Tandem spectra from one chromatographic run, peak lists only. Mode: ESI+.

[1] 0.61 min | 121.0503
121.0512, 100
61.0372, 14
79.0523, 12
82.9369, 10
66.0328, 9
81.9365, 4
104.0063, 4
94.0429, 1

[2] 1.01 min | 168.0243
85.9721, 100
126.9988, 85
87.9695, 15
127.9994, 14
128.9959, 14
86.9724, 13
114.9802, 3
113.9788, 3
110.0102, 2
84.9598, 2
103.9824, 2
88.9503, 1
55.9740, 1

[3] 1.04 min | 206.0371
126.9987, 100
146.0037, 17
85.9718, 11
84.9598, 9
83.0076, 9
148.0016, 8
147.0056, 8
143.0397, 6
127.9971, 4
100.0363, 2
144.0436, 2
102.9986, 2
129.9893, 2
85.0075, 2
120.9500, 2
84.0103, 2
128.9962, 2
188.9083, 2
118.9454, 2
166.9422, 2
126.0159, 1
122.9467, 1
145.0357, 1
92.9658, 1
143.8571, 1
173.9536, 1

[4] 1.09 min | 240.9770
106.9507, 100
90.9756, 49
107.9663, 48
141.9074, 9
84.9588, 5
171.1002, 5
108.9623, 4
139.9118, 4
183.0544, 4
130.9296, 3
130.0068, 2
132.0463, 2
183.9160, 2

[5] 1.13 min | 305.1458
139.9152, 100
90.9760, 20
122.9254, 16
59.0469, 14
189.1369, 9
236.9894, 9
71.0841, 7
89.0630, 6
223.0177, 5
184.9646, 4
105.0756, 4
219.0839, 3
107.9646, 3
149.0203, 3
123.9424, 3
108.9441, 2
117.0450, 2

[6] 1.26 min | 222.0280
86.0957, 100
163.9657, 53
157.0090, 26
162.9568, 21
168.1446, 20
134.0257, 17
116.9923, 17
219.0223, 15
126.0209, 15

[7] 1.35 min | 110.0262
110.0266, 100
86.0001, 19
84.9346, 9
69.0326, 6
104.1052, 6
83.0476, 4
66.0349, 3
102.0128, 2
81.0548, 2
92.0196, 2

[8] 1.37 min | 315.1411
196.9513, 100
184.0726, 81
136.9299, 43
102.1298, 21
86.0973, 19
134.0267, 14
220.9213, 14
185.0726, 13
226.9595, 12
223.9837, 12
277.9604, 11
221.0257, 11
170.0596, 11
132.0751, 11
176.9637, 10
127.9994, 10
97.0272, 10
105.0309, 9
135.0179, 8
135.0671, 8
148.0566, 8
155.9702, 8
192.0355, 8
232.9615, 8
104.1050, 7
279.9970, 7
228.9840, 7
234.9105, 7

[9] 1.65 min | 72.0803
58.9947, 100
55.0539, 58
72.0804, 21
57.0572, 13
55.0158, 10
56.0556, 9
60.5114, 3
57.0709, 2
56.9610, 2
57.1579, 1
59.4455, 1

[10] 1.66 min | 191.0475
135.0438, 100
58.0647, 32
88.0209, 31
107.0487, 8
136.0616, 5
146.0279, 4
118.0416, 3
175.0094, 2
134.8881, 2
129.0119, 2
142.0134, 2
76.0404, 2
76.0193, 2
158.0255, 1
87.9934, 1
60.0820, 1
56.9644, 1
98.0054, 1
84.0802, 1
60.0462, 1
173.0287, 1

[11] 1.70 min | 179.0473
136.0752, 100
76.0213, 79
123.0435, 62
119.0487, 26
165.0539, 23
147.0437, 22
116.0163, 18
91.0541, 13
58.9942, 11
95.0492, 5
144.0115, 4
78.0179, 4
86.9910, 4
162.0201, 3
77.0233, 3
137.0796, 2
97.9684, 2
138.9590, 2
60.9907, 2
121.0653, 2
93.0679, 2
145.0122, 1
88.0213, 1
103.0552, 1
148.0489, 1
124.0479, 1

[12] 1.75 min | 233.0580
76.0205, 100
101.9504, 57
136.9305, 34
72.0807, 32
118.0889, 31
175.9119, 26
191.0387, 25
58.9966, 25
74.0210, 24
161.0116, 24
143.0318, 24
177.0552, 23
130.0482, 22
87.9545, 15
76.0406, 15
142.0285, 14
122.0275, 14
131.0569, 13
169.0661, 10
152.9077, 10
136.0656, 9
136.0474, 8
152.9421, 7
114.0563, 7
124.0462, 7
150.9520, 5
119.0902, 5

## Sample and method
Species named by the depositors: Homo sapiens
MS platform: 6545 Q-TOF LC/MS
Preparation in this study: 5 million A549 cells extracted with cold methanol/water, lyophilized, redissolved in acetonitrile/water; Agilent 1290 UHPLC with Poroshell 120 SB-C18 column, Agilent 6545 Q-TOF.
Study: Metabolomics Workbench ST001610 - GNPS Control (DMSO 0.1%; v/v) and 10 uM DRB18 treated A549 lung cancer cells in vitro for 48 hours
